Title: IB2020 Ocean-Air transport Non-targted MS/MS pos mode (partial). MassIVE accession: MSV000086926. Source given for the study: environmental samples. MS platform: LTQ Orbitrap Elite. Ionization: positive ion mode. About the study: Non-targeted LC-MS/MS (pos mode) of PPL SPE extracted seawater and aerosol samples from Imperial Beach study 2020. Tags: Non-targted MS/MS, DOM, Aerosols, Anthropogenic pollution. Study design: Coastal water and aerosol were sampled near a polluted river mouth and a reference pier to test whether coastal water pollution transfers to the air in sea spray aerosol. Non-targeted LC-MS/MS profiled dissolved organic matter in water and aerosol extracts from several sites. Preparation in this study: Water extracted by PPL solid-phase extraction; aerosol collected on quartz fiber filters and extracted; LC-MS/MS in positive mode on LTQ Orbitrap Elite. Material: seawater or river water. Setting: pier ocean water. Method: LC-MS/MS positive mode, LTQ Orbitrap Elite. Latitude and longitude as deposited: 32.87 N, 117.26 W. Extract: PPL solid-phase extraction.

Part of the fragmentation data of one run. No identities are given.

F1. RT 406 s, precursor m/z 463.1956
463.2011:1000
431.1729:50
445.1814:40
403.1784:32
427.2750:31
419.2114:30
419.1573:29
401.1915:28
325.1442:28
431.1310:24
385.1668:22
353.1389:22
311.1288:22
403.1379:22
343.1558:21
413.1583:20
329.1394:20
311.1638:19
389.1614:19
339.1598:19
255.1388:18
445.2273:18
229.1234:18
123.1168:18
147.0804:17
257.1180:16
325.1058:16
219.1014:16

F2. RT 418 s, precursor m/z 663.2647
491.3615:1000
619.2733:469
663.2662:124
492.3656:61
229.1818:50
214.1584:50

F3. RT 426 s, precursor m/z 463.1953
463.1946:1000
431.1696:51
445.1760:38
403.1768:32
419.2085:29
353.1365:28
427.2627:27
325.1415:25
419.1639:25
389.1606:24
325.1805:24
371.1481:24
177.0911:23
343.1537:23
385.1650:23
311.1264:21
401.1922:19
413.1548:19
339.1221:18
167.0696:18
109.0648:18
299.1281:16
221.1162:16
187.1106:16
283.1323:16
215.1073:16
135.0806:16
151.0748:15

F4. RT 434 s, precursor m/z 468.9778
468.9765:1000
174.0671:101
169.0126:53
175.0748:43
186.0152:16
326.9499:14
342.0725:12
300.9707:12
324.0610:8
327.0485:6

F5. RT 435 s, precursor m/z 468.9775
468.9767:1000
174.0671:110
169.0127:52
175.0749:49
186.0152:17
342.0725:13
326.9502:11
300.9719:10
324.0629:6

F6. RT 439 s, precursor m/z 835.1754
557.1091:1000
431.0777:793
427.0835:764
561.1035:551
835.1723:394
413.0675:346
301.0521:345
297.0568:291
687.1367:268
283.0417:209
543.0942:95
691.1312:75
432.0814:71
562.1029:70
558.1166:64
428.0869:56
171.0258:48

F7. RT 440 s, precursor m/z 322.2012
322.2021:1000
290.1756:191
286.2739:117
287.1635:116
290.1055:50
290.1416:47
262.1453:33
304.1919:30
305.1757:19
262.1095:17
248.0947:16
304.1577:14
272.1664:14
258.1128:12
202.1217:12
248.1293:10
230.0881:9
230.1182:9
294.1211:8
258.0790:8

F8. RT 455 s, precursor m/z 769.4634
769.4595:1000
710.4422:413
709.4396:388
691.4284:105
692.4265:76
751.4485:69
673.4060:46
752.4396:42
674.4081:22

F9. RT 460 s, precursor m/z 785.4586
785.4557:1000
725.4332:554
707.4243:270
726.4343:260
767.4434:140
708.4251:95
689.4135:84
690.4088:66
768.4365:62
184.0727:48
671.3898:34
159.0811:27

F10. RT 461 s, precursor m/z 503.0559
471.1986:1000
485.2140:879
107.0853:850
471.1584:797
145.1008:737
459.2326:715
123.0807:696
341.1389:623
453.1853:622
95.0848:587
217.1211:587
95.0491:557
425.1930:555
133.1007:537
205.0858:537
193.0860:524
153.0548:512
331.1538:503
151.0744:501
358.1415:483
195.1007:467
171.9989:462
175.0746:448
249.1125:408
397.1980:385
191.0695:381
245.1177:381
149.0959:373

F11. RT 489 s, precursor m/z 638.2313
184.0728:1000
104.1065:351
510.3614:117
492.3058:53

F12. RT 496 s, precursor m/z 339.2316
339.2306:1000
275.1064:23
307.1561:22
321.1885:15
279.1408:14
261.1459:12
247.1118:10
205.0861:10
219.1012:10
173.0961:10
247.1325:10
243.1376:9
311.1633:9
311.1289:9
297.1475:9
307.1296:9
289.1442:9
303.1573:9
293.1877:8
215.1057:8
177.0905:8
187.1107:8
265.1220:8
233.0801:8
265.1588:8
245.1158:7
237.1274:7
251.1434:7

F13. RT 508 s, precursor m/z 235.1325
235.1303:1000
217.1214:79
175.1112:44
179.0698:43
175.0747:34
161.0591:29
189.1269:28
193.0864:24
203.1059:22
207.1017:21
161.0950:20
207.1360:19
193.1210:15
165.0903:15
223.0492:13
207.1176:13
151.0747:13
189.0910:12
147.0802:12
179.1057:12
151.0381:12
161.1320:11
175.1473:10
133.1007:9
147.1159:9
217.1566:9
220.1247:9

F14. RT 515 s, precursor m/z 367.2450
367.2444:1000
307.1711:27
307.1251:24
339.1586:21
339.1942:20
349.1650:19
229.1215:18
239.1419:18
257.1163:18
243.0997:18
161.0953:18
349.2134:18
331.1498:17
275.1271:17
145.1007:17
201.0898:16
321.1817:16
215.1054:15
247.1320:15
165.0896:15
163.1112:14
187.1106:14
335.1597:14
109.0637:14
243.1373:14
219.1365:13
279.1377:13
173.0950:13

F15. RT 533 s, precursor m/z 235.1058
235.1053:1000
151.0385:527
111.0531:216
152.0417:28

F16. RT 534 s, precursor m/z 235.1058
235.1055:1000
151.0385:467
111.0531:180
152.0418:22

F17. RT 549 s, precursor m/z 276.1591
276.1583:1000
276.0930:273
275.9990:67
275.0814:14

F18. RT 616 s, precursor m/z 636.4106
184.0728:1000
237.1112:268
293.1758:108
433.1562:98
457.0202:86
567.4492:63
247.1333:63
555.0260:62
203.7602:62
91.9910:61
254.9125:61
155.0050:61
246.1810:59
404.3774:59
182.1918:56
246.2072:53
224.0481:53
260.9095:53
131.8338:52

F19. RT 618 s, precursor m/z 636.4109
184.0727:1000
237.1109:193
293.1721:107
173.8464:56
101.8965:55
67.9706:54
379.0689:54
130.9391:54
358.7406:50
75.0149:50
186.8430:49
149.9904:47

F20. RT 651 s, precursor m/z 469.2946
469.2909:1000
437.2667:613
235.1733:29
133.0892:27
413.2323:26

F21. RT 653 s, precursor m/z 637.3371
353.1740:1000
297.1109:966
329.1371:814
385.1992:645
461.1582:562
303.1584:331
247.0964:264
580.2643:216
549.2421:189
265.0867:182
517.2191:174
255.1026:164
605.3088:140
507.2358:122
581.2690:117
133.0862:116
539.2610:116
271.1336:106
111.0807:95
233.1535:94
524.1974:91
219.1733:87
493.1848:68
146.0511:64
259.1694:61
419.1490:59
233.1160:58
469.2233:57

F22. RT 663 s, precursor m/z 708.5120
495.2643:1000
551.3266:959
607.3887:345
439.2020:79
227.1998:62
663.4531:52

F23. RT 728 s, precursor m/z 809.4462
555.2188:1000
809.4407:722
581.2348:563
270.9837:123
299.1962:99
329.0253:90
273.1797:46

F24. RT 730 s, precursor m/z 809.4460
555.2178:1000
809.4404:732
581.2341:553
270.9853:162
299.1941:105
329.0258:89
273.1791:62
525.3705:46

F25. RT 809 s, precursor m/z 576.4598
576.4633:1000
334.2388:298
348.2494:253
352.2502:155
124.0059:35
227.9908:25
508.4414:18
494.1378:17
311.6640:17
167.8504:16
491.1652:16
479.3303:16
382.9567:15
557.9102:15
269.9947:15
156.9175:15
278.7263:15
417.6866:15
255.1674:14

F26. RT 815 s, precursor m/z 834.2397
299.0609:1000
239.0941:908
355.0683:862
167.0548:611
357.0660:580
301.0577:462
300.0603:399
359.0258:376
91.0569:323
356.0698:310
285.0092:272
225.0414:261
361.0234:257
360.0272:250
240.0940:241
241.0908:240
373.0769:190
149.0435:150
344.9739:146
303.0180:142
221.0832:134
415.0336:110
114.0726:106
268.9755:104
420.9917:103
345.9757:101
286.9865:101
227.0209:95

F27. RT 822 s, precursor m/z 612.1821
357.0669:1000
355.0686:499
239.0940:471
356.0692:341
167.0551:337
91.0567:311
299.0610:289
301.0571:255
240.0953:212
241.0913:207
420.9912:192
300.0600:176
285.0081:167
375.0756:148
114.0725:126
373.0771:120
346.9722:104
303.0172:102
287.0060:99
417.0332:90
305.0170:75
149.0439:66
169.0077:55
175.0954:54
585.5513:52
413.2549:50
374.0828:50
141.1507:48

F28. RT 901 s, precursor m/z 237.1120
237.1096:1000
209.1163:528
191.1061:287
181.0489:266
177.0905:229
219.1005:217
149.0956:167
153.0542:153
219.1372:120
163.1114:81
195.1015:79
163.0750:76
205.0851:73
177.1267:63
111.0435:62
191.1418:53
159.1167:50
181.0848:49
213.9221:49
135.0799:47
177.0540:45
121.1010:43
173.0951:42
163.0386:39
145.1005:36
95.0852:35
205.1215:34
191.0687:33

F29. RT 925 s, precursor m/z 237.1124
209.1159:1000
177.0909:557
191.1056:530
149.0954:444
219.1009:372
181.0492:344
163.1109:325
219.1372:313
153.0546:273
111.0439:179
191.0690:173
195.1006:172
157.1364:167
111.0800:166
209.0964:159
163.1227:126
177.0534:125
162.9116:125
205.0844:121
75.9876:118
213.9219:115
159.0797:113
110.8715:111
127.9022:109
192.1023:106
77.0539:103
159.1153:101
93.9700:96
